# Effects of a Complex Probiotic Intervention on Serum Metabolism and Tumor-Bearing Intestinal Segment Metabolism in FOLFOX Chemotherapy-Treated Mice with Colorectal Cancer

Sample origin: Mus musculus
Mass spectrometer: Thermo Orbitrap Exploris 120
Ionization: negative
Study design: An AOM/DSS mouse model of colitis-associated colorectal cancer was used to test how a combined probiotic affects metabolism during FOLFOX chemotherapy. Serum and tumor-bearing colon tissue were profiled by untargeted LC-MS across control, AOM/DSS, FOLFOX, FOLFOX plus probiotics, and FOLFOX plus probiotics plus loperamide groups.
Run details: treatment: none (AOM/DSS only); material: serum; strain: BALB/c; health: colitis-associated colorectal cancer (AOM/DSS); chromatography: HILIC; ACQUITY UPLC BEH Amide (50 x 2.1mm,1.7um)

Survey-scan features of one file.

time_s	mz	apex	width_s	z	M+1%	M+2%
153	158.020	2.3e4	6	-	-	-
153	214.832	2.0e4	13	-	-	-
154	597.302	1.3e6	2	1	32	-
154	173.025	2.9e5	3	-	-	-
154	617.271	1.6e5	3	-	-	-
154	215.082	1.4e5	4	-	-	-
154	172.029	7.1e4	3	-	-	-
154	224.004	2.3e4	20	-	-	-
154	236.991	2.3e4	13	-	-	-
154	209.154	2.2e4	6	-	-	-
154	159.010	8.1e4	4	-	-	-
155	313.113	9.4e4	4	-	-	-
155	236.004	7.3e4	34	-	-	-
155	352.211	3.2e4	25	-	-	-
155	309.056	2.8e4	6	-	-	-
156	571.287	5.2e5	3	-	-	-
156	316.087	4.0e5	4	-	-	-
156	246.073	2.1e5	4	-	-	-
156	322.059	1.6e5	4	-	-	-
156	243.159	1.5e5	4	1	15	-
156	299.081	9.7e4	3	-	-	-
156	289.068	8.0e4	3	-	-	-
156	262.047	6.9e4	5	-	-	-
156	404.062	5.4e4	7	-	-	-
156	330.030	5.2e4	15	-	-	-
156	87.045	4.8e4	3	-	-	-
156	204.063	3.7e4	3	-	-	-
156	270.251	3.6e4	39	-	-	-
157	249.048	3.1e5	4	-	-	-
157	286.001	7.9e4	3	-	-	-
157	398.121	6.9e4	15	-	-	-
157	204.012	3.8e4	5	-	-	-
157	295.263	3.2e4	15	-	-	-
157	283.077	1.2e6	4	1	9	23
157	160.061	1.2e6	3	1	6	-
157	228.082	5.7e5	3	-	-	-
157	356.152	2.0e5	3	-	-	-
157	330.165	1.4e5	3	-	-	-
157	327.191	9.3e4	3	-	-	-
157	304.033	9.1e4	3	-	-	-
157	340.123	8.6e4	3	-	-	-
157	331.155	5.5e4	5	-	-	-
157	156.066	5.2e4	5	-	-	-
157	216.086	5.2e4	6	-	-	-
157	323.040	4.9e4	4	-	-	-
157	412.182	4.5e4	5	-	-	-
157	188.092	4.3e4	3	-	-	-
157	186.076	3.8e4	5	-	-	-
157	386.035	3.3e4	5	-	-	-
157	171.997	2.6e4	3	-	-	-
158	103.035	1.5e6	8	-	-	-
158	307.083	3.5e5	4	1	12	-
158	369.176	3.5e5	3	-	-	-
158	366.202	3.4e5	3	1	16	-
158	256.058	3.3e5	3	1	10	37
158	288.075	2.7e5	5	-	-	-
158	288.059	2.5e5	3	-	-	-
158	212.089	2.4e5	4	-	-	-
158	383.144	2.4e5	4	1	21	-
158	293.207	2.0e5	3	-	-	-
158	214.107	1.6e5	11	-	-	-
158	319.090	1.5e5	3	-	-	-
158	158.081	1.3e5	3	-	-	-
158	385.160	1.3e5	3	-	-	-
158	342.157	1.3e5	3	-	-	-
158	291.094	1.1e5	5	-	-	-
158	228.063	1.0e5	4	-	-	-
158	174.076	1.0e5	3	-	-	-
158	241.037	9.9e4	4	-	-	-
158	197.092	9.9e4	11	-	-	-
158	215.108	9.8e4	4	-	-	-
158	225.064	8.8e4	4	-	-	-
158	175.097	8.6e4	3	-	-	-
158	261.040	8.5e4	3	-	-	-
158	301.058	8.4e4	4	-	-	-
158	361.070	8.1e4	3	-	-	-
158	131.084	7.2e4	3	-	-	-
158	379.066	7.1e4	3	-	-	-
158	204.079	6.4e4	3	-	-	-
158	359.148	6.2e4	4	-	-	-
158	317.146	5.8e4	4	-	-	-
158	173.047	5.7e4	5	-	-	-
158	173.008	3.9e4	13	-	-	-
158	451.088	3.5e4	13	-	-	-
158	113.035	3.2e4	11	-	-	-
158	190.025	3.1e4	15	-	-	-
158	469.099	3.0e4	9	-	-	-
158	157.025	2.9e4	6	-	-	-
158	208.985	2.8e4	5	-	-	-
158	485.067	2.5e4	7	-	-	-
158	291.050	2.4e4	8	-	-	-
158	159.029	2.4e4	7	-	-	-
159	189.066	1.6e6	5	1	12	-
159	119.034	8.9e5	5	1	5	-
159	252.061	6.6e5	6	1	9	-
159	310.149	2.4e5	4	-	-	-
159	333.058	1.5e5	3	-	-	-
159	232.064	1.2e5	7	-	-	-
159	237.972	8.7e4	4	-	-	-
159	313.168	8.1e4	3	-	-	-
159	154.036	6.8e4	8	-	-	-
159	263.057	6.6e4	5	-	-	-
159	234.998	5.9e4	3	-	-	-
159	299.098	5.8e4	5	-	-	-
159	209.066	4.8e4	8	-	-	-
159	455.219	4.7e4	7	-	-	-
159	382.114	4.3e4	4	-	-	-
159	205.028	4.1e4	10	-	-	-
159	163.024	3.9e4	4	-	-	-
159	105.019	2.8e4	4	-	-	-
159	134.047	2.6e4	16	-	-	-
159	254.114	2.4e4	5	-	-	-
159	331.263	2.4e4	12	-	-	-
159	366.107	1.2e6	5	-	-	-
159	344.133	1.1e6	4	1	17	-
159	87.020	1.7e5	5	-	-	-
159	159.040	1.5e5	7	-	-	-
159	365.088	1.3e5	5	-	-	-
159	481.234	1.1e5	10	1	33	-
159	165.033	1.0e5	3	-	-	-
159	185.012	1.0e5	3	-	-	-
159	359.118	9.7e4	3	-	-	-
159	251.077	8.6e4	13	-	-	-
159	102.056	8.5e4	5	-	-	-
159	410.146	8.1e4	3	-	-	-
159	217.061	7.9e4	5	-	-	-
159	267.082	7.9e4	4	-	-	-
159	207.076	7.7e4	3	-	-	-
159	431.218	7.7e4	8	-	-	-
159	154.061	6.7e4	5	-	-	-
159	324.092	6.3e4	4	-	-	-
159	195.050	5.2e4	5	-	-	-
159	276.076	5.2e4	6	-	-	-
159	190.050	5.0e4	3	-	-	-
159	321.080	4.5e4	3	-	-	-
159	210.016	4.0e4	6	-	-	-
159	390.293	3.8e4	36	-	-	-
159	285.093	3.8e4	3	-	-	-
159	459.250	3.4e4	9	-	-	-
159	360.145	3.3e4	3	-	-	-
159	425.108	2.9e4	3	-	-	-
159	172.040	2.7e4	6	-	-	-
159	183.077	2.2e4	11	-	-	-
160	281.098	7.4e5	3	1	10	-
160	176.092	5.2e5	3	-	-	-
160	398.165	4.8e5	3	-	-	-
160	457.234	4.2e5	10	1	25	-
160	193.034	3.0e5	5	-	-	-
160	283.028	2.9e5	4	-	-	-
160	397.114	2.3e5	5	-	-	-
160	406.151	1.8e5	3	-	-	-
160	277.072	1.6e5	7	-	-	-
160	322.076	1.6e5	3	-	-	-
160	303.080	1.4e5	3	-	-	-
160	143.991	8.3e4	10	-	-	-
160	254.079	7.8e4	3	-	-	-
160	396.118	7.0e4	4	-	-	-
160	208.028	6.4e4	6	-	-	-
160	473.238	6.2e4	3	-	-	-
160	381.083	5.9e4	5	-	-	-
160	282.032	5.6e4	4	-	-	-
160	337.093	4.0e4	4	-	-	-
160	325.076	3.6e4	5	-	-	-
160	242.220	3.5e4	13	-	-	-
160	364.091	3.2e4	5	-	-	-
160	236.991	3.0e4	6	-	-	-
160	142.998	2.9e4	7	-	-	-
160	225.795	2.3e4	3	-	-	-
160	485.198	2.1e4	6	-	-	-
161	128.071	1.8e5	4	-	-	-
161	336.134	1.5e5	3	1	20	-
161	635.281	1.4e5	3	-	-	-
161	245.042	1.1e5	10	-	-	-
161	219.976	9.1e4	7	-	-	-
161	435.251	8.5e4	10	1	22	-
161	199.057	4.7e4	9	-	-	-
161	116.972	3.4e4	37	-	-	-
161	301.979	3.2e4	3	-	-	-
161	124.007	2.6e4	3	-	-	-
161	211.133	2.3e4	6	-	-	-
161	146.045	9.5e4	3	-	-	-
161	203.045	8.3e4	14	-	-	-
161	229.007	7.5e4	5	-	-	-
161	303.070	4.9e4	3	-	-	-
161	247.039	4.3e4	10	-	-	-
161	213.185	2.6e4	28	-	-	-
161	103.956	2.3e4	4	-	-	-
161	231.977	2.3e4	6	-	-	-
162	325.087	6.5e5	16	-	-	-
162	272.061	4.6e5	6	1	10	-
162	402.088	5.6e4	8	-	-	-
162	425.123	4.8e4	14	-	-	-
162	244.082	4.6e4	7	-	-	-
162	258.045	4.0e4	6	-	-	-
162	159.056	4.0e4	13	-	-	-
162	222.951	3.5e4	6	-	-	-
162	149.944	2.4e4	4	-	-	-
163	433.234	5.8e5	10	1	25	-
163	299.072	2.8e5	6	1	10	-
163	281.239	1.0e5	6	-	-	-
